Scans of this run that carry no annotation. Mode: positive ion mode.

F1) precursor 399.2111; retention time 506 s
large (over 40%): 399.2117
small (up to 10%): 254.1001, 296.2957

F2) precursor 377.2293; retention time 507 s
large (over 40%): 156.1382
medium (10 to 40%): 157.1423, 375.2262
small (up to 10%): 147.0470

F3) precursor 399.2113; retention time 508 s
large (over 40%): 399.2102
small (up to 10%): 156.1382, 178.1161, 296.2931, 397.3075

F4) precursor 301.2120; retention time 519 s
large (over 40%): 258.2512, 301.2114
medium (10 to 40%): 240.2387, 257.2487, 276.2606
small (up to 10%): 109.1023, 123.1172, 183.0848, 187.1677, 239.2353, 241.2412, 259.2514, 275.2567, 277.2602

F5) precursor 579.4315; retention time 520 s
large (over 40%): 301.2105, 579.4333
medium (10 to 40%): 302.2140, 325.2099
small (up to 10%): 326.2179, 327.2276, 577.3585

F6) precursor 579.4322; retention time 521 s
large (over 40%): 301.2114, 579.4340
medium (10 to 40%): 302.2127, 325.2084

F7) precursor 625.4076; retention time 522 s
large (over 40%): 333.2024, 622.0291, 625.4056
medium (10 to 40%): 235.1384, 315.1955, 334.2078, 335.2237, 353.9513, 540.0068, 623.0328
small (up to 10%): 195.1369, 301.2108, 331.9465, 373.9831

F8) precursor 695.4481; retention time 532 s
large (over 40%): 347.2195, 371.2194, 695.4517
medium (10 to 40%): 273.1465, 327.2233, 348.2219
small (up to 10%): 115.0723, 155.0718, 247.1274, 315.1893, 339.1916, 372.2281, 373.2282, 411.2967

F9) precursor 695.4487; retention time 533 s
large (over 40%): 695.4508
medium (10 to 40%): 249.1474, 273.1457, 347.2202, 348.2243, 371.2181
small (up to 10%): 161.1186, 177.1153, 274.1455, 315.1955, 339.1923, 372.2240, 597.3762, 693.4973

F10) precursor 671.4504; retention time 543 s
large (over 40%): 347.2203, 671.4501
medium (10 to 40%): 249.1468, 348.2231
small (up to 10%): 250.1488, 315.1920, 316.1962, 349.2278, 573.3768

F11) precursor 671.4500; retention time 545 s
large (over 40%): 347.2205, 671.4503
medium (10 to 40%): 249.1456, 348.2227
small (up to 10%): 250.1488, 315.1913, 349.2278, 573.3725

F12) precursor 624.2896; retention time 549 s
large (over 40%): 622.0291, 624.2852
medium (10 to 40%): 477.9868, 485.2309, 535.2700, 545.2571, 546.2573, 564.2660, 573.2484, 605.2761
small (up to 10%): 455.9852, 476.2168, 503.2430, 591.2570

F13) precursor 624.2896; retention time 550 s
large (over 40%): 545.2542, 622.0301, 624.2892
medium (10 to 40%): 422.2409, 475.2128, 476.2219, 499.2079, 503.2438, 535.2673, 540.0029, 546.2572, 573.2515, 574.2482, 605.2712

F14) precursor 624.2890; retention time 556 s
large (over 40%): 545.2531, 546.2570, 573.2482, 622.0262, 624.2888
medium (10 to 40%): 459.2159, 476.2205, 477.2229, 503.2409, 535.2703, 563.2722, 564.2729, 605.2736, 606.2806

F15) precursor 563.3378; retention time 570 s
large (over 40%): 560.3920, 563.3347
medium (10 to 40%): 561.3958
small (up to 10%): 179.1828, 222.1501, 297.2775

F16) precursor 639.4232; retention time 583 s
large (over 40%): 639.4234
medium (10 to 40%): 315.1929, 347.2192, 637.2988
small (up to 10%): 249.1478, 316.1966, 348.2205, 541.3530, 545.2551, 546.2607, 563.2636, 564.2650, 573.2505, 605.2758

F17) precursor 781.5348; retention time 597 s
large (over 40%): 393.2977, 413.2662
medium (10 to 40%): 394.2999, 414.2711
small (up to 10%): 117.0908, 161.1173, 173.1166, 175.1358, 389.2516, 491.3111, 505.3299, 593.3871, 723.4863, 781.5308

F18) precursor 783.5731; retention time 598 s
large (over 40%): 393.2980, 413.2667
medium (10 to 40%): 394.2995, 414.2677
small (up to 10%): 175.1325, 277.1742, 281.1730, 301.1385, 389.2500, 395.3024, 447.2971, 549.3591, 663.4174, 723.4742

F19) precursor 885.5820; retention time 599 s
large (over 40%): 495.3000, 496.3024
medium (10 to 40%): 413.2660, 414.2697
small (up to 10%): 175.1345, 219.1602, 301.1418, 494.5655, 520.3434, 549.3598, 563.3859, 679.4491, 767.5025, 885.5844

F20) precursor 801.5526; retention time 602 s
large (over 40%): 413.2660
medium (10 to 40%): 161.1164, 175.1316, 414.2697
small (up to 10%): 108.0852, 117.0893, 166.1261, 184.0721, 219.1564, 233.1735, 301.1439, 389.2520, 505.3307, 723.4863

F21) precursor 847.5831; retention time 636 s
large (over 40%): 115.0760, 117.0910, 175.1332, 389.2495, 491.3204, 549.3547, 563.3765, 593.3899, 607.4047, 651.4279, 665.4493, 709.4746, 723.4913, 767.5114

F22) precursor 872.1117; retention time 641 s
large (over 40%): 103.0746, 115.0758, 117.0910, 173.1164, 175.1323, 219.1569, 433.2766, 491.3190, 549.3618, 563.3764, 607.4003, 651.4293, 665.4418, 709.4728

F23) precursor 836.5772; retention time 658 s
large (over 40%): 115.0754, 117.0915, 161.1175, 173.1167, 175.1333, 447.2950, 504.3251, 549.3627, 563.3795, 651.4308, 665.4471, 723.4859, 767.5117, 836.5821

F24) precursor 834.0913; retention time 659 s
large (over 40%): 115.0762, 117.0912, 161.1178, 175.1331, 433.2766, 447.2932, 491.3139, 563.3751, 607.4062, 665.4452, 679.4566, 723.4891, 724.4985, 825.5585

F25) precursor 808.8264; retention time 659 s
large (over 40%): 115.0764, 117.0920, 175.1322, 447.2944, 491.3209, 505.3334, 563.3758, 607.4012, 621.4193, 651.4270, 665.4460, 679.4614, 737.5007, 795.5490

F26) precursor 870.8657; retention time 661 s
large (over 40%): 117.0919, 161.1173, 533.3473, 549.3616, 593.3896, 607.4009, 651.4269, 665.4487, 709.4691, 723.4836, 737.4938, 767.5101, 781.5283, 825.5578

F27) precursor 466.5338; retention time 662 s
large (over 40%): 466.5335
small (up to 10%): 376.1729

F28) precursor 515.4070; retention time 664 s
large (over 40%): 193.1199, 237.1105, 515.4072
medium (10 to 40%): 194.1248, 238.1144
small (up to 10%): 172.0941, 186.1125, 239.1154, 336.7985, 471.4151, 471.8051, 489.8174

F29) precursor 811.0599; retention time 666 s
large (over 40%): 117.0911, 175.1339, 665.4474, 723.4835, 781.5274, 811.0577
medium (10 to 40%): 173.1169, 505.3337, 549.3599, 607.4047, 621.4150, 651.4298, 679.4572, 709.4678

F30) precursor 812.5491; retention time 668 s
large (over 40%): 812.5495
medium (10 to 40%): 117.0925, 175.1328, 433.2761, 447.2906, 563.3782, 607.4064, 621.4196, 651.4261, 665.4507, 679.4607, 723.4908, 809.5651, 810.8149

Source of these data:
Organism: Cyanobacteria
Mass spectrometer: maXis
Project: Cyanobacteria Plate 32 33 34
